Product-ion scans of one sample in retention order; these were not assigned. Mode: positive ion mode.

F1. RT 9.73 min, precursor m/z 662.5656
Ion m/z	height
97.100	825
107.963	825
214.160	1134
225.174	893
227.197	5087
228.200	1100
250.198	859
255.229	4331
256.235	2474
257.246	825
269.242	1306
272.196	928
281.247	4399
282.243	928
283.262	9999
284.265	2544
301.123	997
309.276	1478
310.284	893
383.272	928
390.326	928
430.998	997
517.342	893
575.457	928
577.476	1581
647.592	997
660.569	2990
660.616	1546

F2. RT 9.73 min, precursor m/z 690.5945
Ion m/z	height
109.100	873
121.099	952
123.121	992
134.997	992
141.112	1706
162.128	912
249.199	912
255.231	9999
256.229	2182
269.245	1865
269.723	1071
270.249	1031
283.263	4008
284.261	1825
297.276	2301
298.285	912
309.279	2301
310.282	2063
311.283	873
357.337	1944
364.263	912
671.578	952
674.617	992
687.497	2103
687.539	1310
687.620	952
688.511	1031
688.637	1587

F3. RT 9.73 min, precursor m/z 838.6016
Ion m/z	height
115.114	5249
117.087	9999
158.121	2749
173.152	6996
175.136	2749
177.112	2873
185.136	2749
232.200	4873
233.175	3125
236.140	3249
237.214	2873
265.266	3125
269.245	4499
270.243	3125
295.260	3874
309.277	9999
310.280	6123
311.292	3625
371.194	2873
535.468	3999
615.491	3374
660.558	3498
661.002	3249
778.239	3125
833.105	3000
834.705	3249
835.709	5498
836.692	5122

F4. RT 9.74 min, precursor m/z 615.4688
Ion m/z	height
99.047	3370
109.098	2583
111.042	2697
154.092	2697
183.096	2471
241.210	3708
269.246	8426
281.179	2921
281.248	3146
283.263	9999
284.261	3820
295.262	8198
298.273	2921
307.265	2583
309.278	7302
310.277	7754
332.259	2583
348.222	2697
360.037	2697
395.367	4156
473.390	2697
549.443	2809
577.474	4046
598.552	3484
601.523	2697
612.494	4608
612.966	2809
613.466	3146

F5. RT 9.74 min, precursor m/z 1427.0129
Ion m/z	height
107.963	4287
116.115	4490
117.090	4287
173.149	9999
215.128	4898
217.080	4898
233.165	3879
283.089	4081
495.497	4081
508.974	4081
550.483	5307
578.492	4695
600.469	4081
615.493	5104
689.504	4490
692.593	4287
724.406	4490
725.365	4287
743.590	4695
829.398	4287
839.621	4081
880.762	4081
881.175	4695
912.383	4490
915.364	4081
916.490	3879
973.375	4081
1284.570	4898

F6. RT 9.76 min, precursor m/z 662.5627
Ion m/z	height
161.128	1259
163.145	954
225.182	1489
227.200	4847
228.201	1565
234.186	1145
255.230	1908
261.208	1145
269.245	2175
273.189	992
281.248	6907
282.249	1565
283.261	8395
284.264	3970
297.274	1336
301.271	1106
309.278	992
365.132	1183
366.135	1221
576.454	1565
578.483	1259
603.469	1030
643.506	1030
643.560	1106
645.574	2022
659.503	2022
660.426	1145
660.577	9999

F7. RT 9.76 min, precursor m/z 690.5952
Ion m/z	height
122.105	1232
139.049	1043
141.106	1991
163.150	1091
173.155	1091
232.185	1185
236.942	1043
253.138	1232
255.230	9999
256.236	2986
269.243	5357
270.250	1137
283.260	5595
284.263	1707
295.268	1043
297.281	2323
309.277	7252
311.294	2608
311.935	1137
312.296	1137
371.267	1232
449.338	1422
569.926	1232
619.486	1185
687.520	4266
688.012	1280
688.507	1280
688.631	1658

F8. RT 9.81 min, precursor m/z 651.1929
Ion m/z	height
96.922	381
97.102	363
116.082	399
133.086	381
141.112	744
193.138	399
218.127	363
226.948	363
227.198	544
241.220	417
251.086	363
255.230	635
256.236	381
267.156	417
269.207	381
280.113	417
282.127	708
295.188	381
296.936	544
303.152	399
311.832	399
323.183	399
337.103	9999
337.195	381
338.108	2359
365.132	381
394.264	381
648.493	381

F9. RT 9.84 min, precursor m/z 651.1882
Ion m/z	height
107.083	595
116.078	620
117.091	496
133.098	471
141.115	521
149.069	496
152.905	496
168.091	496
171.172	595
199.127	496
235.200	471
264.118	521
281.883	695
282.130	620
285.261	521
310.896	521
311.187	571
312.138	595
333.199	571
337.102	9999
338.105	2333
339.106	745
365.128	1811
446.848	695
480.429	521
615.538	571
647.500	496
649.577	819

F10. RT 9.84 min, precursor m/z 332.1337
Ion m/z	height
105.032	2218
125.098	682
149.058	9999
150.059	1535
151.064	682
218.080	751

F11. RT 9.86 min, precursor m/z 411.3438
Ion m/z	height
95.081	4751
105.068	5499
117.068	5499
121.072	5250
123.078	5250
131.089	6502
137.131	5000
139.107	5000
141.110	9999
146.063	4751
147.088	6750
147.115	5250
149.133	5250
163.107	6249
171.009	4751
175.955	4751
177.091	5250
216.917	5250
226.947	5250
275.275	5250
276.283	5000
297.841	5499
347.111	4500
368.140	6000
409.376	4001

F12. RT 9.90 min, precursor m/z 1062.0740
Ion m/z	height
112.087	1208
133.013	759
141.112	9999
142.117	1601
163.029	590
193.100	590
214.913	590
236.908	534
292.972	421
334.841	618
441.145	562
447.052	618
474.832	618
489.694	759
550.059	562
559.293	534
576.175	955
653.195	534
761.805	562
882.302	787
907.489	590
959.592	590
974.219	534
975.634	590
1018.091	534

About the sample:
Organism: Homo sapiens
Instrument: maXis
Study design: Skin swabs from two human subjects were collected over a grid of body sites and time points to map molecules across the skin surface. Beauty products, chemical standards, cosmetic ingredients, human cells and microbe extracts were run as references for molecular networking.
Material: skin swab
Project: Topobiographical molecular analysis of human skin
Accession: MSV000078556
